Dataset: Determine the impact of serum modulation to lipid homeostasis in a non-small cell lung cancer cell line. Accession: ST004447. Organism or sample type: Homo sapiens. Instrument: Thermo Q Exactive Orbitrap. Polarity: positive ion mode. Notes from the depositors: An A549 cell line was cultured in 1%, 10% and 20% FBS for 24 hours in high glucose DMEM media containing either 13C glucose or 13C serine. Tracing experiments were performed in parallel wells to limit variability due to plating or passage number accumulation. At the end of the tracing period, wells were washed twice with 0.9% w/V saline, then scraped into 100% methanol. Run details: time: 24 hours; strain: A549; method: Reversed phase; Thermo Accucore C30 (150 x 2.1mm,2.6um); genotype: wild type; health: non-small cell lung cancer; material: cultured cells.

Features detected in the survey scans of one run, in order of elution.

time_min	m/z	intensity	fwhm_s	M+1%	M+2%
23.78	874.715	1.5e5	5	-	-
23.79	864.762	5.0e5	12	59	65
23.79	606.544	2.1e5	11	-	-
23.79	945.833	1.9e5	10	62	107
23.79	501.383	1.8e5	739	-	-
23.79	881.745	1.6e5	17	-	-
23.79	878.729	1.6e5	6	-	-
23.79	873.712	1.4e5	7	-	-
23.80	869.839	6.6e5	13	56	-
23.80	868.775	2.6e5	13	48	52
23.80	876.722	1.3e5	3	-	-
23.80	991.841	1.1e5	6	93	90
23.81	856.735	1.1e6	11	58	42
23.81	936.801	3.1e5	7	76	-
23.81	832.726	2.9e5	9	67	-
23.81	873.853	2.5e5	13	49	63
23.81	841.756	2.0e5	7	-	-
23.81	949.843	1.8e5	8	-	-
23.81	869.699	1.3e5	6	-	-
23.81	344.224	1.1e5	21	-	-
23.82	862.755	5.4e5	12	69	-
23.82	853.726	4.8e5	13	64	36
23.82	827.710	3.1e5	9	-	-
23.82	580.528	3.0e5	10	41	-
23.82	1057.879	2.7e5	9	78	65
23.82	872.709	2.7e5	12	-	-
23.82	984.796	2.5e5	9	69	-
23.82	558.517	1.7e5	8	-	-
23.82	846.773	1.7e5	10	-	-
23.82	579.515	1.6e5	18	-	-
23.82	845.770	1.4e5	6	-	-
23.82	560.524	1.2e5	8	-	-
23.83	836.739	4.5e5	9	65	109
23.83	552.497	3.7e5	7	46	28
23.83	842.760	2.9e5	9	61	78
23.83	1056.875	1.7e5	10	-	-
23.83	549.487	1.5e5	10	-	-
23.83	791.591	1.3e5	88	-	-
23.83	846.693	1.1e5	2	-	-
23.84	554.176	7.4e5	963	-	-
